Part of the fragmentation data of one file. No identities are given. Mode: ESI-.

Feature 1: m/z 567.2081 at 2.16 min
	96.9107 <20>
	151.1386 <23>
	187.0754 <100>
	264.3278 <22>

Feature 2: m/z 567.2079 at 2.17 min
	102.0024 <64>
	126.8906 <83>
	218.9601 <100>
	218.9809 <78>
	321.8360 <69>
	500.8183 <82>

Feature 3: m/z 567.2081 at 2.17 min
	68.9666 <12>
	70.9289 <10>
	215.1509 <100>
	286.6828 <11>
	304.2890 <21>
	538.5101 <11>

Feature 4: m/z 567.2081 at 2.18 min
	103.9137 <71>
	187.0752 <100>
	220.8040 <58>
	224.1243 <59>
	542.7981 <63>

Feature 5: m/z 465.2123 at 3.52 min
	66.4949 <13>
	89.4917 <12>
	94.4734 <14>
	112.6879 <13>
	130.8711 <12>
	215.6898 <100>
	244.6093 <13>
	360.7948 <12>

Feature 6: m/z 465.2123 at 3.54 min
	50.9147 <47>
	220.7782 <100>
	223.7509 <52>
	249.7336 <50>
	263.1232 <50>
	315.8521 <53>
	415.6715 <56>

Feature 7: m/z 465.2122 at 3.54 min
	70.0880 <57>
	112.0205 <62>
	128.8301 <61>
	220.7891 <100>

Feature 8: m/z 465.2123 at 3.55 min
	51.7022 <19>
	66.6625 <14>
	77.6409 <15>
	136.6994 <15>
	215.6855 <100>
	215.7117 <31>
	275.0820 <16>

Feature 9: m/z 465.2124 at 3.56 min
	53.1647 <58>
	59.1607 <54>
	73.5983 <58>
	95.6598 <55>
	98.1925 <56>
	216.0943 <57>
	220.7836 <100>
	255.3835 <66>
	341.7281 <69>

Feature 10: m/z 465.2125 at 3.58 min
	89.0478 <76>
	220.7752 <100>
	324.2762 <79>
	403.8112 <72>

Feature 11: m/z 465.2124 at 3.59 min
	76.4297 <89>
	83.2902 <71>
	94.1981 <70>
	100.6399 <75>
	101.8286 <74>
	158.5176 <83>
	220.7921 <94>
	239.3293 <75>
	281.3715 <100>

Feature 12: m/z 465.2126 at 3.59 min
	93.0505 <54>
	98.1002 <62>
	165.1089 <59>
	220.7859 <100>
	331.1020 <59>

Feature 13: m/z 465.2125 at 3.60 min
	99.4445 <16>
	154.6974 <13>
	163.6521 <13>
	215.6912 <100>
	215.7120 <13>

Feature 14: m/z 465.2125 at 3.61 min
	54.5212 <76>
	57.7001 <79>
	67.6982 <80>
	79.0252 <80>
	92.7024 <75>
	105.2802 <85>
	108.6723 <87>
	120.7296 <76>
	220.7930 <100>

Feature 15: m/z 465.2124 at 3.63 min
	58.8884 <64>
	61.0190 <68>
	220.7929 <100>
	382.7408 <61>
	383.4685 <69>

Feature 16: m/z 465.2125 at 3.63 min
	87.8929 <51>
	128.9856 <44>
	162.9234 <49>
	220.7884 <100>
	434.8653 <43>

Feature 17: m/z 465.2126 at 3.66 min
	79.2484 <17>
	125.3642 <17>
	164.3871 <16>
	205.9660 <17>
	215.6825 <100>
	215.7090 <26>
	235.6386 <21>
	304.2730 <18>
	387.1295 <19>

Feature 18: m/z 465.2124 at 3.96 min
	74.2653 <10>
	97.3721 <14>
	131.3871 <12>
	158.2665 <13>
	215.6875 <100>
	331.2261 <14>
	423.4842 <14>

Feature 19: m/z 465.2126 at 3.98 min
	75.9053 <68>
	215.2703 <76>
	282.2124 <79>
	410.9379 <100>

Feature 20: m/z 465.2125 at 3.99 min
	54.2867 <64>
	69.8726 <63>
	79.3128 <56>
	80.3690 <61>
	173.5334 <71>
	220.7912 <100>
	221.6750 <64>
	228.9906 <56>
	427.4629 <63>

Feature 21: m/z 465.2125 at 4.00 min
	65.5134 <15>
	122.5127 <15>
	182.6538 <17>
	215.6982 <100>
	304.2668 <18>
	304.3049 <20>
	336.4788 <17>

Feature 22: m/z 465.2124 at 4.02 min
	63.7592 <77>
	64.4343 <59>
	67.3583 <67>
	72.4660 <61>
	79.7313 <81>
	110.1525 <75>
	169.0387 <70>
	220.7829 <100>

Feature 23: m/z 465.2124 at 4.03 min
	92.7696 <100>
	119.7918 <90>
	128.4180 <86>
	136.5333 <86>
	170.9982 <84>
	258.3652 <91>
	298.2269 <88>

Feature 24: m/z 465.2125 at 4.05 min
	90.4169 <95>
	95.9795 <100>

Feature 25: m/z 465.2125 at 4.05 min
	68.9719 <55>
	122.9040 <66>
	304.2913 <100>
	353.7130 <59>

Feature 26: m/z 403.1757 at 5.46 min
	50.0803 <75>
	61.9871 <80>
	84.9913 <79>
	195.0546 <86>
	220.7854 <100>
	293.9862 <91>
	341.6914 <77>

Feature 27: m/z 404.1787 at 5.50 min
	75.0080 <4>
	185.8252 <5>
	191.0332 <7>
	192.0395 <6>
	220.7965 <7>
	326.1512 <6>
	328.1608 <6>
	372.1568 <7>
	388.2281 <5>
	404.1792 <100>

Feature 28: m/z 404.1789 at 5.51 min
	90.8942 <5>
	122.1274 <5>
	125.0230 <100>
	126.0267 <29>
	161.0600 <7>
	180.0893 <6>
	191.0339 <36>
	192.0386 <27>
	203.0340 <7>
	204.0371 <9>
	220.7895 <8>
	245.0827 <11>
	246.0846 <10>
	360.7164 <6>

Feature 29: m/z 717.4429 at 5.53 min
	59.0126 <100>
	71.0125 <34>
	73.0280 <10>
	83.0125 <6>
	85.0282 <17>
	89.0230 <24>
	101.0230 <45>
	113.0225 <11>
	119.0335 <12>
	159.1017 <13>
	217.1570 <3>
	217.1798 <3>

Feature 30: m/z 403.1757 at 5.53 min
	75.0074 <100>
	94.0794 <43>
	125.0230 <71>
	169.0845 <44>
	191.0335 <72>
	220.7875 <80>
	246.0853 <59>

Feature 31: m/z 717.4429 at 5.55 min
	59.0125 <100>
	64.0775 <5>
	71.0124 <41>
	83.0120 <7>
	89.0228 <19>
	101.0231 <47>
	113.0226 <5>
	114.0495 <5>
	159.1018 <8>
	217.1568 <9>
	217.1769 <12>
	304.2889 <5>
	499.2658 <5>

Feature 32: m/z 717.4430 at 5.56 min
	59.0125 <100>
	71.0125 <48>
	73.0280 <10>
	89.0229 <56>
	100.9923 <9>
	101.0229 <98>
	113.0231 <13>
	119.0337 <47>
	159.1017 <17>
	170.9624 <10>
	194.7918 <9>
	217.1736 <42>
	338.6759 <10>
	496.3549 <10>

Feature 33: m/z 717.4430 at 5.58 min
	59.0127 <100>
	108.8776 <65>
	220.7895 <84>
	332.7711 <65>
	335.7941 <69>

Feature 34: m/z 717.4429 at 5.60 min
	59.0125 <85>
	130.0589 <69>
	220.7946 <100>
	287.7981 <76>

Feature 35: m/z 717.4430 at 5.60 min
	54.9272 <82>
	59.0126 <94>
	65.8677 <94>
	68.2622 <75>
	75.7751 <88>
	87.8281 <77>
	141.3241 <100>
	158.5914 <84>
	220.7974 <99>

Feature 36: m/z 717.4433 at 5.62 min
	59.0126 <19>
	68.0128 <25>
	108.0285 <13>
	216.1908 <82>
	236.1527 <14>
	286.1445 <100>

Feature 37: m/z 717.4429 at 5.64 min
	59.0125 <22>
	81.9501 <20>
	101.0234 <25>
	117.0161 <25>
	211.2412 <24>
	220.7897 <32>
	285.1852 <42>
	286.1443 <100>
	317.1712 <24>
	328.2618 <22>
	343.1438 <45>

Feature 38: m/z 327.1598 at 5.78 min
	67.0504 <17>
	109.0281 <21>
	110.0236 <18>
	110.0333 <26>
	111.0402 <80>
	220.0627 <15>
	220.7861 <17>
	244.1422 <27>
	283.1698 <22>
	285.1515 <20>
	285.1829 <100>
	286.1435 <18>
	301.1790 <15>
	314.0429 <21>

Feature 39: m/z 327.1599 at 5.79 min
	58.9323 <14>
	66.0447 <20>
	109.0280 <63>
	110.0335 <30>
	111.0402 <64>
	129.8439 <14>
	168.1836 <17>
	220.7918 <20>
	244.1408 <30>
	283.1706 <91>
	285.1851 <100>
	299.0222 <19>

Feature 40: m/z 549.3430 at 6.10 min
	113.0376 <81>
	127.8988 <81>
	220.8108 <100>
	424.9567 <91>
	480.7526 <75>

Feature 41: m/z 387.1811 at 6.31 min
	75.0073 <55>
	77.1037 <7>
	138.9057 <10>
	162.8606 <8>
	171.1371 <10>
	191.0346 <29>
	192.0411 <11>
	203.0336 <12>
	319.2117 <85>
	355.1558 <55>
	373.8634 <9>
	387.1844 <100>
